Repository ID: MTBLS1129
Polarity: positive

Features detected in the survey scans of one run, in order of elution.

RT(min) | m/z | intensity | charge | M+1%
2.11 | 150.050 | 5.3e3 | - | -
2.11 | 138.542 | 4.6e3 | - | -
2.11 | 117.039 | 3.6e3 | - | -
2.12 | 218.974 | 4.0e3 | - | -
2.13 | 231.141 | 9.7e3 | - | -
2.13 | 367.703 | 2.8e3 | - | -
2.13 | 141.000 | 5.7e3 | - | -
2.13 | 176.554 | 4.5e3 | - | -
2.13 | 301.698 | 2.5e3 | - | -
2.14 | 300.690 | 3.7e3 | 2 | 35
2.15 | 424.195 | 1.3e4 | 2 | 42
2.15 | 252.071 | 7.3e3 | - | -
2.15 | 409.173 | 4.9e3 | - | -
2.15 | 247.128 | 1.2e4 | - | -
2.15 | 347.848 | 1.1e4 | 3 | 57
2.15 | 521.272 | 7.5e3 | - | -
2.15 | 450.262 | 4.9e3 | 1 | 19
2.15 | 406.200 | 4.9e3 | 2 | 43
2.15 | 344.685 | 3.6e3 | - | -
2.15 | 360.498 | 3.5e3 | - | -
2.15 | 402.208 | 3.1e3 | 2 | 46
2.15 | 201.125 | 2.9e3 | - | -
2.15 | 315.532 | 2.5e3 | - | -
2.16 | 118.123 | 5.4e3 | - | -
2.16 | 195.963 | 2.5e3 | - | -
2.17 | 431.536 | 6.8e3 | 3 | 62
2.17 | 635.803 | 3.5e3 | 2 | 64
2.17 | 147.035 | 2.7e3 | - | -
2.17 | 257.975 | 5.0e3 | - | -
2.17 | 263.154 | 4.9e3 | - | -
2.17 | 70.013 | 4.6e3 | - | -
2.17 | 506.260 | 3.3e3 | - | -
2.17 | 632.818 | 2.7e3 | 2 | 45
2.17 | 89.507 | 2.6e3 | - | -
2.18 | 506.460 | 4.5e3 | - | -
2.18 | 506.661 | 3.6e3 | - | -
2.18 | 406.233 | 2.5e3 | - | -
2.18 | 323.113 | 5.4e3 | - | -
2.18 | 202.014 | 4.6e3 | - | -
2.19 | 612.820 | 2.5e3 | 2 | 49
2.19 | 408.884 | 9.7e3 | 3 | 65
2.20 | 384.555 | 2.7e3 | 3 | 76
2.20 | 201.044 | 1.7e4 | - | -
2.20 | 98.537 | 7.8e3 | - | -
2.20 | 257.979 | 5.2e3 | - | -
2.20 | 89.531 | 5.2e3 | - | -
2.20 | 107.542 | 4.0e3 | - | -
2.20 | 389.239 | 2.8e3 | - | -
2.21 | 177.953 | 5.0e3 | - | -
2.21 | 433.560 | 3.1e3 | 3 | 62
2.22 | 224.097 | 1.0e4 | - | -
2.22 | 176.049 | 9.2e3 | - | -
2.22 | 334.159 | 6.7e3 | - | -
2.22 | 102.037 | 5.8e3 | - | -
2.22 | 403.561 | 5.5e3 | - | -
2.22 | 446.263 | 5.0e3 | 1 | 35
2.22 | 124.076 | 5.0e3 | - | -
2.22 | 191.117 | 4.6e3 | - | -
2.22 | 402.191 | 3.8e3 | 2 | 51
2.22 | 302.925 | 2.9e3 | - | -
2.22 | 177.103 | 2.5e3 | - | -
2.22 | 185.023 | 6.0e3 | - | -
2.22 | 373.197 | 4.8e3 | 2 | 35
2.22 | 593.330 | 4.2e3 | - | -
2.23 | 366.212 | 4.7e3 | - | -
2.23 | 517.260 | 4.1e3 | 1 | 31
2.23 | 384.184 | 4.0e3 | 2 | 35
2.23 | 236.999 | 3.9e3 | - | -
2.23 | 472.756 | 2.7e3 | - | -
2.23 | 517.265 | 4.6e3 | 1 | 27
2.24 | 485.360 | 3.5e3 | - | -
2.24 | 173.929 | 2.6e3 | - | -
2.25 | 208.027 | 4.9e3 | - | -
2.25 | 236.073 | 4.3e3 | - | -
2.26 | 244.050 | 1.4e4 | - | -
2.26 | 210.062 | 1.1e4 | 1 | 20
2.26 | 331.068 | 1.1e4 | - | -
2.26 | 203.024 | 6.7e3 | - | -
2.26 | 242.008 | 5.5e3 | - | -
2.26 | 309.991 | 4.9e3 | - | -
2.26 | 113.523 | 4.9e3 | - | -
2.26 | 169.045 | 4.7e3 | - | -
2.26 | 268.965 | 4.2e3 | - | -
2.26 | 314.970 | 4.0e3 | - | -
2.26 | 457.911 | 3.6e3 | 3 | 59
2.26 | 122.529 | 3.6e3 | - | -
2.26 | 515.783 | 3.1e3 | - | -
2.26 | 328.001 | 2.8e3 | - | -
2.26 | 391.229 | 8.3e3 | 3 | 53
2.26 | 218.151 | 6.3e3 | - | -
2.26 | 279.092 | 5.5e3 | - | -
2.27 | 270.191 | 4.5e3 | - | -
2.27 | 286.120 | 4.3e3 | - | -
2.27 | 229.152 | 6.9e3 | - | -
2.27 | 476.759 | 3.1e3 | - | -
2.27 | 449.729 | 2.5e3 | 2 | 60
2.28 | 353.124 | 3.3e3 | - | -
2.28 | 462.225 | 3.0e3 | - | -
2.28 | 323.111 | 2.6e3 | - | -
2.29 | 292.597 | 3.4e3 | 2 | 25
2.29 | 239.966 | 5.5e3 | - | -
2.29 | 500.922 | 3.5e3 | 3 | 83
2.29 | 340.687 | 3.4e3 | 2 | 35
2.29 | 274.965 | 2.6e3 | - | -
2.30 | 239.149 | 1.1e4 | - | -
2.30 | 277.107 | 3.9e3 | - | -
2.30 | 201.110 | 3.7e3 | - | -
2.30 | 340.683 | 2.8e3 | 2 | 43
2.30 | 371.120 | 1.1e4 | - | -
2.30 | 136.062 | 7.7e3 | - | -
2.30 | 544.060 | 4.2e3 | - | -
2.30 | 543.806 | 3.7e3 | 2 | 80
2.30 | 477.253 | 3.1e3 | 3 | 76
2.31 | 230.141 | 4.4e3 | - | -
2.31 | 231.907 | 4.4e3 | - | -
2.31 | 353.219 | 3.5e3 | - | -
2.31 | 561.814 | 3.0e3 | - | -
2.31 | 725.072 | 2.7e3 | - | -
2.31 | 399.233 | 2.7e3 | - | -
2.31 | 571.058 | 2.6e3 | - | -
2.31 | 569.320 | 6.7e3 | - | -
2.31 | 569.067 | 5.8e3 | 2 | 75
2.31 | 375.185 | 5.6e3 | - | -
2.31 | 443.760 | 3.9e3 | 2 | 65
2.31 | 450.464 | 2.9e3 | - | -
2.31 | 394.226 | 2.8e3 | - | -
2.31 | 428.225 | 2.8e3 | 3 | 65
2.31 | 450.715 | 2.7e3 | - | -
2.32 | 551.559 | 5.8e3 | - | -
2.32 | 551.307 | 4.0e3 | 2 | 78
2.32 | 734.737 | 2.9e3 | 3 | 95
2.32 | 393.971 | 2.9e3 | - | -
2.32 | 524.958 | 2.6e3 | 3 | 76
2.32 | 423.258 | 5.9e3 | - | -
2.33 | 447.988 | 3.8e3 | 2 | 44
2.33 | 448.237 | 3.2e3 | - | -
2.33 | 276.181 | 2.6e3 | - | -
2.33 | 289.049 | 1.3e4 | 1 | 16
2.33 | 166.122 | 9.6e3 | 1 | 10
2.33 | 133.086 | 4.3e3 | - | -
2.33 | 348.176 | 3.8e3 | - | -
2.33 | 116.069 | 3.5e3 | - | -
2.33 | 434.570 | 3.4e3 | 3 | 67
2.34 | 115.055 | 1.8e4 | - | -
2.34 | 132.081 | 1.8e4 | - | -
2.34 | 117.058 | 1.7e4 | - | -
2.34 | 188.318 | 1.6e4 | - | -
2.34 | 622.072 | 1.3e4 | 2 | 91
2.34 | 142.065 | 1.0e4 | - | -
2.34 | 130.065 | 9.9e3 | 1 | 14
2.34 | 145.084 | 7.0e3 | - | -
2.34 | 306.039 | 6.2e3 | - | -
2.34 | 498.262 | 6.2e3 | - | -
2.34 | 622.826 | 6.1e3 | - | -
2.34 | 373.001 | 4.7e3 | - | -
2.34 | 160.076 | 4.6e3 | - | -
2.34 | 435.238 | 3.9e3 | - | -
2.34 | 341.014 | 2.8e3 | - | -
2.34 | 505.454 | 2.7e3 | - | -
2.34 | 91.054 | 2.7e3 | - | -
2.34 | 302.196 | 2.6e3 | - | -
2.34 | 622.327 | 1.8e4 | - | -
2.34 | 498.063 | 1.1e4 | - | -
2.34 | 227.078 | 8.3e3 | - | -
2.34 | 497.862 | 7.2e3 | - | -
2.34 | 329.194 | 4.9e3 | 3 | 54
2.34 | 442.992 | 4.3e3 | 2 | 53
2.34 | 443.240 | 3.9e3 | - | -
2.34 | 498.465 | 3.8e3 | - | -
2.34 | 505.653 | 3.6e3 | - | -
2.34 | 631.559 | 3.1e3 | 2 | 80
2.34 | 505.855 | 2.9e3 | - | -
2.35 | 631.819 | 4.3e3 | 2 | 49
2.35 | 590.311 | 1.7e4 | 1 | 6
2.35 | 472.452 | 6.9e3 | - | -
2.35 | 279.092 | 6.6e3 | - | -
2.35 | 472.251 | 5.6e3 | - | -
2.35 | 480.243 | 4.1e3 | - | -
2.35 | 416.248 | 3.8e3 | 2 | 51
2.35 | 366.183 | 3.6e3 | - | -
2.36 | 708.358 | 1.9e4 | - | -
2.36 | 590.061 | 1.1e4 | 2 | 79
2.36 | 567.292 | 7.6e3 | - | -
2.36 | 574.482 | 5.9e3 | - | -
2.36 | 529.276 | 5.3e3 | - | -
2.36 | 472.650 | 5.0e3 | - | -
2.36 | 590.811 | 4.9e3 | - | -
2.36 | 529.024 | 4.1e3 | 2 | 76
2.36 | 640.082 | 4.0e3 | 2 | 40
2.36 | 547.635 | 3.8e3 | 3 | 85
2.36 | 594.811 | 3.6e3 | 2 | 63
2.36 | 717.595 | 3.5e3 | - | -
2.36 | 654.336 | 3.5e3 | 2 | 51
2.36 | 599.800 | 3.4e3 | - | -
2.36 | 654.090 | 3.3e3 | 2 | 88
2.36 | 639.836 | 3.2e3 | 2 | 113
2.36 | 512.268 | 3.0e3 | - | -
2.36 | 410.980 | 2.8e3 | - | -
2.36 | 479.842 | 2.7e3 | - | -
2.36 | 401.250 | 2.7e3 | - | -
